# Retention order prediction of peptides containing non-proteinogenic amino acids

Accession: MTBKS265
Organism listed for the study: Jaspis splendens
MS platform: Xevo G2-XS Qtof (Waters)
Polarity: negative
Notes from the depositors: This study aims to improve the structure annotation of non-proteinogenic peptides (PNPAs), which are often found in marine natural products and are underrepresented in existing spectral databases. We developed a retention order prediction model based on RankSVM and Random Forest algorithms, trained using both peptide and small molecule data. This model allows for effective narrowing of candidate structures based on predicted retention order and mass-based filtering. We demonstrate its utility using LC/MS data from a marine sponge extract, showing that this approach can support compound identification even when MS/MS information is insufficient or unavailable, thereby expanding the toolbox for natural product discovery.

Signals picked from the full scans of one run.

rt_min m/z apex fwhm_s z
6.79 300.024 2.4e3 2 -
6.80 301.031 7.9e2 2 1
6.80 601.067 9.0e3 4 1
6.80 719.007 8.6e2 1 -
6.81 718.997 7.6e2 2 -
6.83 602.076 1.2e3 1 -
6.87 116.932 7.7e2 1 -
6.87 301.038 9.7e2 1 -
6.93 299.023 1.2e3 3 -
6.94 181.008 7.7e2 2 -
6.95 299.030 7.9e2 2 -
6.96 389.095 1.5e3 2 -
6.97 775.191 1.1e3 1 1
6.97 387.090 3.7e4 3 1
6.99 301.045 8.4e2 1 -
6.99 389.095 1.0e3 1 -
7.02 677.124 9.3e2 3 1
7.07 301.036 7.8e2 3 -
7.17 239.064 8.0e2 1 -
7.19 223.028 1.3e3 2 -
7.19 239.062 1.1e3 1 -
7.19 239.058 7.8e2 2 -
7.20 223.031 1.4e3 2 1
7.40 281.084 9.6e3 3 -
7.40 282.087 1.8e3 3 -
7.40 253.051 1.7e3 2 -
7.44 119.050 2.8e3 1 -
7.47 119.051 8.7e3 3 -
7.47 116.929 2.9e3 5 -
7.47 810.128 1.5e3 2 -
7.47 810.114 1.1e3 3 -
7.47 562.077 2.7e3 3 -
7.47 368.001 8.3e2 2 -
7.47 93.035 5.2e3 4 -
7.47 818.149 1.4e3 1 1
7.48 239.073 4.1e5 4 1
7.48 1012.226 1.4e4 3 1
7.48 239.324 2.0e3 2 -
7.48 809.126 1.7e3 4 -
7.48 133.030 1.0e3 2 -
